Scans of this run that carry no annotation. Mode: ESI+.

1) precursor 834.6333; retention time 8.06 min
84.044 19
255.940 9
287.888 9
292.189 19
297.154 9
298.097 9
299.119 9
303.924 9
308.906 9
313.328 9
313.719 9
316.136 9
317.123 19
318.755 9
323.869 9
324.180 9
327.279 9
329.046 9
332.879 19
336.901 9
387.167 19
486.296 100
541.703 19
697.327 19
698.341 19
745.839 19
805.430 19
834.635 80

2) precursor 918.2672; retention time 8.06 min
70.067 20
132.013 30
184.087 20
304.891 10
305.337 10
309.215 10
312.091 10
313.677 10
316.153 10
318.860 10
319.325 10
329.174 10
330.153 10
331.035 10
531.125 20
615.178 20
660.175 20
789.220 100
829.757 20
834.432 50
834.635 40
834.834 40
835.053 20
835.232 20
856.210 20
900.258 30
913.216 20
913.725 20

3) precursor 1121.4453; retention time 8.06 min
52.914 26
184.074 26
228.131 26
305.988 26
345.979 26
568.921 13
584.887 13
585.937 13
586.505 13
590.470 13
590.908 13
596.057 13
596.572 13
598.857 13
601.745 13
607.298 13
614.168 13
621.980 13
625.258 13
627.590 13
628.777 13
632.780 13
638.584 13
667.805 26
834.846 26
918.276 52
972.861 26
1121.451 100

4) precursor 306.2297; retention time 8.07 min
58.045 15
60.085 30
70.062 15
71.076 15
76.046 15
84.046 30
86.100 45
87.101 15
87.979 15
106.037 15
125.003 30
130.056 15
131.052 15
139.993 15
144.109 15
177.049 15
180.084 15
184.081 100
185.088 30
186.085 15
205.017 15
206.194 15
227.205 15
231.061 15
234.740 15
243.054 15
270.081 15
287.244 15

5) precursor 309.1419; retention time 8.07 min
58.996 38
76.022 100
77.022 23
84.044 46
85.051 23
97.035 30
110.061 15
111.050 15
116.023 15
116.148 8
117.024 8
122.075 15
127.045 8
130.052 69
131.052 23
142.039 15
145.014 23
162.033 15
163.031 30
170.068 15
171.038 15
180.048 15
192.072 15
208.069 30
209.100 15
220.068 15
225.097 15
238.074 15

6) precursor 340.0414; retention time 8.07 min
60.083 3
62.928 3
71.076 6
77.026 3
84.048 3
85.045 3
86.098 39
104.105 4
125.002 3
181.064 3
184.081 6
185.086 3
218.927 8
236.943 10
244.949 3
262.952 100
280.965 10
322.035 14
340.045 11

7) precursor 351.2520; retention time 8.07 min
50.908 25
58.066 50
86.103 25
88.969 25
101.062 25
123.042 25
124.992 25
136.064 50
144.028 25
149.106 25
171.005 25
184.083 25
195.018 25
209.238 25
215.773 25
226.248 25
231.076 25
236.939 75
240.182 50
244.221 25
253.739 25
256.142 25
257.243 25
262.957 100
280.955 25
298.007 25
306.219 25
333.191 50

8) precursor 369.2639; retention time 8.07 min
58.058 20
65.976 20
84.086 40
86.099 20
87.101 20
97.067 20
104.112 40
105.113 40
106.117 20
116.112 20
126.961 20
138.096 20
143.933 20
150.029 20
175.128 20
177.146 20
184.081 100
185.080 40
186.087 80
196.079 20
202.175 20
208.196 20
210.949 20
231.068 20
236.249 20
241.165 40
244.208 20
369.263 100

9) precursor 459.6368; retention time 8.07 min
40.028 25
84.050 75
107.997 25
115.943 25
122.121 25
130.053 75
131.049 25
133.050 25
136.064 25
153.055 25
155.096 25
162.020 50
173.090 25
177.034 100
179.059 50
184.079 50
207.979 25
211.023 50
229.204 25
231.059 50
233.070 50
241.728 25
243.041 25
245.081 25
275.113 25
285.043 25
286.059 25
308.104 50

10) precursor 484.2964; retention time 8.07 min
84.083 2
351.253 4
369.268 1
484.296 100

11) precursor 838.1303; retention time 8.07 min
351.256 2
484.296 100
838.133 9

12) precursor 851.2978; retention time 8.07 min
41.989 5
70.066 5
71.096 5
184.076 8
186.087 5
191.854 5
208.783 3
217.751 3
222.790 3
224.794 3
314.179 3
316.365 3
327.139 5
398.205 3
404.365 3
405.154 3
407.188 3
407.883 3
415.333 5
440.430 5
443.245 5
447.153 5
793.639 5
817.890 5
821.837 5
838.471 5
839.114 5
851.298 100

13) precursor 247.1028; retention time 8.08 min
84.047 8
112.043 3
119.036 4
136.065 100
148.068 8
176.063 3
190.080 4
230.078 3

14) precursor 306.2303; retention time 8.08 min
42.905 11
58.070 11
71.077 11
76.041 22
81.895 11
84.046 11
86.099 22
94.071 11
112.025 11
115.091 11
124.073 11
125.003 22
130.058 22
131.047 22
136.067 55
140.017 11
156.878 11
164.104 11
165.110 11
168.014 11
177.040 11
184.078 100
185.053 11
186.029 33
187.884 11
206.050 11
231.049 22
306.229 44

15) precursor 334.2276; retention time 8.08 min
46.063 4
58.066 7
77.058 4
86.099 7
98.040 4
99.035 4
109.120 4
115.021 4
119.090 4
128.089 4
129.116 4
147.088 7
148.116 4
155.087 4
178.956 4
182.816 4
184.078 4
214.055 4
218.806 4
228.979 4
233.181 4
234.905 4
240.184 4
256.975 11
263.009 4
264.040 4
274.293 4
306.224 100

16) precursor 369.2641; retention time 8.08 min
58.890 8
84.083 23
85.077 8
104.115 15
112.055 8
116.106 15
124.080 8
128.096 8
129.143 8
132.912 8
142.950 8
144.104 8
145.918 8
146.979 8
154.109 8
158.967 8
164.933 8
175.886 8
176.059 8
184.076 31
185.084 23
186.087 38
191.852 8
198.169 8
240.180 15
241.172 15
306.227 15
369.265 100

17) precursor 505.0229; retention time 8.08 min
70.031 20
72.948 20
73.894 20
85.038 40
86.042 20
93.966 20
106.022 20
132.828 20
133.012 20
136.070 20
184.076 40
186.081 20
223.925 20
227.936 20
229.098 20
230.071 20
238.182 20
243.054 20
247.103 100
258.195 20
261.164 20
276.843 40
290.965 20
293.914 20
324.856 20
339.729 20
369.276 20
428.013 40

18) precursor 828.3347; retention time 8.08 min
84.021 20
153.043 20
163.065 20
170.996 20
190.150 20
227.107 20
238.167 20
247.103 20
247.941 20
258.828 20
289.096 20
324.152 40
325.129 100
370.422 20
374.161 40
375.187 20
383.211 20
393.182 20
395.375 20
411.196 20
412.225 20
423.122 20
426.775 20
430.267 20
436.348 20
442.062 20
637.299 40
697.323 60

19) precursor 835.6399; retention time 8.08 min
70.069 50
86.099 50
136.080 50
184.066 25
210.142 25
215.152 25
226.090 25
253.047 25
293.955 25
296.132 25
360.127 25
383.252 25
384.737 25
439.230 25
485.230 25
486.237 25
487.173 25
492.723 25
545.760 100
546.259 50
595.408 25
609.929 25
615.262 25
625.184 25
626.094 25
687.674 25
687.873 50
828.134 50

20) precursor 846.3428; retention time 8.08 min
86.101 11
145.053 17
163.063 23
192.241 6
194.022 6
226.085 6
226.908 6
244.096 6
246.981 11
282.815 6
286.086 6
288.050 6
295.115 6
316.350 6
322.181 6
325.122 100
329.069 6
340.667 6
344.893 6
352.920 6
353.424 6
405.182 6
487.201 28
636.657 11
802.497 11
823.494 11
828.405 11
835.661 11

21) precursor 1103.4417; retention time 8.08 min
164.818 10
180.097 51
184.079 10
233.246 5
270.247 5
271.864 5
278.738 10
279.250 5
279.986 5
281.738 5
292.126 5
301.994 5
302.326 5
308.101 5
315.661 5
318.208 5
323.269 5
323.810 5
325.132 10
326.954 5
398.654 10
505.169 5
567.784 10
649.243 10
846.605 10
1005.795 10
1078.829 10
1103.432 100

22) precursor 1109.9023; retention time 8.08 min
57.934 8
184.074 8
188.125 4
240.064 4
258.322 4
265.912 4
266.742 4
269.194 4
347.882 8
368.245 4
369.003 4
369.249 4
373.333 4
481.803 4
488.213 4
570.161 4
572.391 8
573.061 4
989.327 8
1013.243 8
1064.053 8
1093.562 8
1103.474 12
1103.694 12
1103.946 16
1106.801 8
1107.011 8
1109.907 100

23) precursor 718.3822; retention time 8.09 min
44.051 60
63.955 40
70.067 100
84.047 60
86.098 60
88.044 40
102.058 40
129.108 60
140.948 40
184.081 40
202.000 40
226.123 40
250.999 40
258.127 40
260.780 40
274.103 40
340.714 40
355.149 40
360.151 40
365.089 40
497.695 40
545.783 40
558.666 40
574.353 40
599.345 40
669.727 40
681.126 40
704.877 40

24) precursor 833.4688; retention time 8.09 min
70.066 9
72.083 4
84.043 7
86.099 12
101.070 5
102.056 4
114.057 3
120.087 3
130.052 3
136.087 3
144.073 3
144.886 3
148.063 7
158.098 3
183.114 3
187.079 11
200.108 5
215.150 3
300.141 7
347.175 4
355.091 4
374.172 4
401.223 4
411.216 4
697.342 4
718.144 4
718.392 7
833.465 100

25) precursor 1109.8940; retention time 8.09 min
40.945 5
184.079 8
331.181 5
355.377 5
356.897 5
486.426 5
501.745 5
554.981 5
572.281 5
585.916 5
606.765 5
632.688 5
671.853 5
694.743 5
701.181 5
743.246 5
751.718 5
755.638 5
812.513 5
833.441 5
833.786 5
864.627 5
913.933 5
915.595 5
922.096 5
925.791 5
1060.549 8
1109.908 100

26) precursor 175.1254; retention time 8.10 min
60.058 9
70.068 100
71.052 2
72.083 2
116.074 3
130.101 3

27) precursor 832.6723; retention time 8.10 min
60.058 6
70.068 100
72.084 2
84.046 4
86.099 11
88.044 2
98.063 2
101.070 2
102.060 2
112.085 2
116.077 4
129.104 2
130.109 2
148.061 2
187.076 5
300.131 4
330.146 2
401.223 2
514.279 2
735.077 2
769.762 2

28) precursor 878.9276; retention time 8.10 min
44.051 19
70.068 48
74.064 19
84.048 29
86.098 100
101.076 19
102.056 29
114.062 29
120.081 29
130.056 19
148.065 48
159.082 19
187.076 86
188.080 19
215.148 29
254.175 19
258.121 19
276.131 29
277.133 19
300.129 53
330.140 29
331.155 19
347.162 19
356.193 19
401.201 19
413.213 48
472.208 19
514.263 29

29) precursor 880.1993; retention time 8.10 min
44.053 19
70.067 46
72.083 19
84.046 37
86.100 100
101.076 19
102.058 28
114.060 46
120.083 19
148.068 55
184.083 19
186.095 19
187.079 46
188.084 19
215.144 19
258.123 19
259.111 19
300.129 67
301.138 19
330.123 19
347.162 19
357.197 19
385.238 19
401.220 28
413.213 37
514.272 28
515.283 19
516.266 19

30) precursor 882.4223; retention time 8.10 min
70.068 30
72.080 30
86.099 60
101.075 30
102.060 30
114.057 45
148.061 30
187.083 30
200.114 30
258.100 15
259.104 15
273.131 15
276.135 30
282.113 15
287.078 15
299.020 15
299.185 15
300.129 45
301.133 30
347.180 30
412.011 15
413.222 30
505.271 15
510.027 15
838.443 30
850.437 30
874.893 30
882.429 100

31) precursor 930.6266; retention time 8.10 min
70.066 32
79.923 16
86.098 40
101.078 16
102.059 32
114.057 100
130.053 32
148.068 24
169.136 16
171.075 16
183.089 16
187.079 32
200.108 16
259.108 16
272.129 16
300.126 56
301.130 24
347.164 24
385.219 16
401.217 24
413.213 40
414.225 16
514.263 40
633.359 16
789.926 16
790.432 16
810.439 24
896.500 24

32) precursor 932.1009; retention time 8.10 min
70.067 26
84.047 38
86.099 64
101.072 26
102.058 51
114.063 38
148.066 64
158.095 26
159.086 26
184.081 26
187.078 100
188.086 26
215.144 26
226.128 26
230.152 26
258.123 26
276.135 26
300.131 64
302.126 26
347.170 26
385.227 26
401.232 26
402.226 26
413.216 76
514.276 38
515.264 26
584.546 26
818.766 38

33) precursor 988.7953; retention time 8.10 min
70.067 43
86.100 29
102.052 29
114.057 43
120.087 29
148.063 43
171.084 29
187.072 100
272.135 29
300.136 57
301.130 43
302.133 29
385.214 29
401.226 29
413.222 71
414.228 29
514.276 81
515.280 29
652.445 29
695.384 29
770.405 29
818.762 29
890.983 29
925.500 29
932.220 29
956.535 57
963.079 29
988.788 43

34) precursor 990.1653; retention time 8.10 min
114.060 25
148.065 38
187.076 50
199.826 25
272.126 25
300.134 100
301.125 25
319.214 25
325.129 25
401.251 25
413.219 78
414.228 25
446.717 25
514.269 38
515.267 25
586.219 25
593.315 25
781.390 25
785.418 25
812.413 25
813.418 25
829.445 25
872.775 25
892.036 25
920.462 25
943.734 25
957.530 62
957.857 38

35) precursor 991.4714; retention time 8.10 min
102.058 19
148.070 19
187.074 100
278.194 19
300.124 19
369.160 19
413.222 19
496.251 19
514.263 19
523.968 19
624.562 19
695.057 9
701.069 9
716.409 9
717.586 9
908.350 19
926.496 19
957.522 19
957.843 19
958.879 19
984.273 19
987.843 19
988.859 19
988.965 19
989.089 28
989.327 19
989.429 19
989.531 19

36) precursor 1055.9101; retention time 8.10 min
187.081 67
300.131 67
413.225 100
514.250 67
874.661 33
878.201 33
883.264 33
885.095 33
896.298 33
911.339 33
956.491 67
964.514 67
967.699 67
989.151 67
990.172 67
991.402 100
991.663 67
991.853 67
1023.082 67
1028.943 67
1047.168 67
1047.304 67
1048.469 67
1048.687 67
1050.376 67
1053.175 67
1053.449 67
1053.572 67

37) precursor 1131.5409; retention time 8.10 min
70.067 4
175.119 4
260.851 2
274.163 4
275.146 4
300.141 4
351.314 2
357.178 2
413.225 5
783.843 4
1053.572 4
1053.959 4
1054.498 4
1054.699 5
1054.982 4
1055.776 4
1055.977 7
1056.173 5
1056.361 4
1060.357 4
1106.661 4
1107.362 4
1110.994 4
1121.775 4
1128.030 4
1129.669 4
1129.891 5
1131.540 100

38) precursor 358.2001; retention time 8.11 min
60.081 2
86.096 6
98.986 5
109.035 2
116.074 2
125.000 5
127.042 4
175.124 7
184.079 100
200.926 2
207.010 2
225.023 2
331.019 2
341.100 2

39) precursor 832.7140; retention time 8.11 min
70.065 45
84.048 23
86.101 56
101.076 23
102.058 34
114.059 34
120.087 23
148.065 34
159.080 23
175.121 23
184.079 100
187.081 34
188.076 23
200.108 23
228.146 23
258.127 11
259.101 23
261.109 11
272.128 11
275.983 11
276.135 23
277.079 11
300.133 34
401.217 23
413.219 34
514.275 23
734.425 23
818.062 23

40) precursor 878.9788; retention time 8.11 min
70.067 19
72.083 9
84.055 9
86.098 100
87.105 9
101.073 14
102.058 19
114.059 42
120.095 9
124.047 9
130.059 9
148.066 33
159.084 9
171.090 9
187.081 52
188.080 14
215.152 14
226.130 9
228.137 9
258.114 14
259.110 9
272.131 9
276.123 9
300.128 46
301.132 9
330.133 9
413.222 25
514.285 14

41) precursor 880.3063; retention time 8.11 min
70.068 34
84.046 22
86.098 100
101.075 22
102.056 45
114.060 45
120.086 22
148.066 34
159.080 22
170.055 22
171.084 34
183.165 22
187.081 99
215.148 22
226.127 22
259.101 34
272.145 22
300.131 78
347.172 22
401.220 22
413.222 34
414.222 22
514.259 34
515.276 22
587.291 22
671.321 22
704.380 22
747.716 22

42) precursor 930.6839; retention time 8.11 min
70.069 45
84.049 23
86.099 100
101.069 23
102.058 73
114.059 57
120.084 34
141.066 23
148.066 45
159.084 23
171.086 23
187.075 82
215.150 23
258.118 23
276.121 34
300.133 89
301.140 23
347.177 23
348.181 23
373.210 23
383.202 23
386.221 23
401.226 23
402.211 23
413.222 45
514.269 45
713.361 34
747.385 34

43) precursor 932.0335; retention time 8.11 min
70.067 57
86.100 76
101.073 38
102.060 57
114.063 38
120.086 57
148.066 57
159.086 38
171.082 76
187.079 100
188.076 38
215.150 57
258.120 38
259.108 38
300.124 95
301.142 38
302.140 38
347.169 57
413.210 95
414.222 38
514.275 38
684.365 38
728.393 57
747.385 38
781.071 38
834.215 38
889.511 38
897.964 38

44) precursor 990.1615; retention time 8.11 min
86.100 100
102.062 27
114.059 41
148.065 55
187.081 41
229.087 27
259.113 27
272.131 27
300.131 84
319.199 27
347.182 27
357.151 27
385.219 27
391.147 27
413.236 27
470.240 27
514.282 55
656.276 27
709.350 41
731.389 27
733.325 27
769.383 27
810.446 27
957.195 41
957.538 55
957.864 41
987.930 55
990.162 69

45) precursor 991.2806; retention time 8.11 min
70.065 50
102.058 50
114.062 50
120.086 50
125.109 50
129.100 50
187.077 100
200.106 50
244.096 50
254.160 50
276.135 50
300.133 100
319.221 50
357.151 75
401.344 50
413.224 75
470.240 50
514.278 75
515.248 50
581.309 50
893.060 50
943.474 50
964.182 50
975.390 50
983.099 50
983.575 50
986.844 50
988.111 50

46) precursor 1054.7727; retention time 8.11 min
86.099 40
102.063 40
114.057 40
171.090 40
187.075 80
300.133 40
357.157 40
359.157 20
413.222 60
470.249 40
514.262 40
658.265 40
873.202 40
956.856 40
987.926 40
990.171 40
991.534 40
1015.350 40
1017.250 40
1036.231 40
1037.453 40
1039.038 40
1046.894 40
1047.231 40
1050.508 40
1051.396 40
1052.367 60
1054.771 100

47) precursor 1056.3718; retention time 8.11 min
86.098 40
98.001 40
114.056 40
277.136 20
300.141 40
301.147 20
314.152 20
330.135 20
337.213 20
341.144 20
344.897 20
347.154 20
514.282 40
581.248 20
593.530 20
607.741 20
657.897 40
800.050 20
865.453 40
987.440 20
1007.002 40
1050.840 40
1053.101 40
1053.502 40
1053.644 60
1053.762 80
1054.629 40
1056.369 100

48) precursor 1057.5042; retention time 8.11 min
130.053 67
187.077 67
301.130 67
413.222 67
514.272 100
613.185 67
812.408 33
813.935 33
815.463 33
830.335 33
839.390 33
846.183 33
885.102 33
892.728 33
900.252 33
950.497 67
1048.841 67
1050.571 67
1054.027 67
1054.429 67
1054.780 67
1054.935 67
1055.049 67
1055.173 67
1055.287 67
1055.479 67
1055.688 67
1055.976 67

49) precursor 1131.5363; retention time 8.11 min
70.069 13
184.085 13
274.144 19
300.119 6
491.285 6
514.269 13
631.083 6
744.380 6
888.580 13
918.799 13
936.029 13
1054.885 13
1056.154 13
1057.159 13
1057.297 13
1057.584 100
1057.708 19
1057.831 25
1058.042 13
1103.973 13
1111.546 13
1111.940 13
1114.167 13
1127.581 13
1128.058 13
1128.671 13
1128.893 13
1129.691 13

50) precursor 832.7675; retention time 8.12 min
70.067 75
84.048 100
86.101 50
101.076 50
102.056 50
114.057 50
120.086 50
148.065 50
171.084 25
183.156 25
184.085 25
186.100 25
187.075 50
200.084 25
201.161 25
210.270 25
215.150 50
235.123 25
259.110 50
272.133 50
300.126 50
347.169 25
413.247 50
548.491 50
735.050 50
747.420 50
813.085 50
818.488 50

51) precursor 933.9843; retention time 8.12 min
69.076 50
72.084 75
86.099 75
87.105 75
101.073 50
102.056 75
104.059 50
114.057 100
120.086 50
187.077 75
215.146 50
218.154 50
229.089 50
244.105 75
259.101 50
278.131 50
297.153 50
300.126 100
301.125 50
319.204 75
347.169 50
357.143 50
358.153 50
450.252 50
455.147 50
553.287 50
581.305 50
594.499 50

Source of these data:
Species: Homo sapiens
Instrument: ABI Sciex 6600 TripleTOF
Study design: Untargeted metabolomics of MCF-7 breast cancer cells comparing control cells with YEATS4 knockdown cells. The study tests how this histone crotonylation reader affects fatty acid metabolism. Pooled QC samples were also run.
Run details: strain: MCF-7; genotype: wild type; material: breast cancer cells; chromatography: Reversed phase; ACQUITY UPLC BEH Amide (100 x 2.1mm,1.7um)
Title: Untargeted metabolomic profile in control and YEATS4 knockdown MCF-7 cells
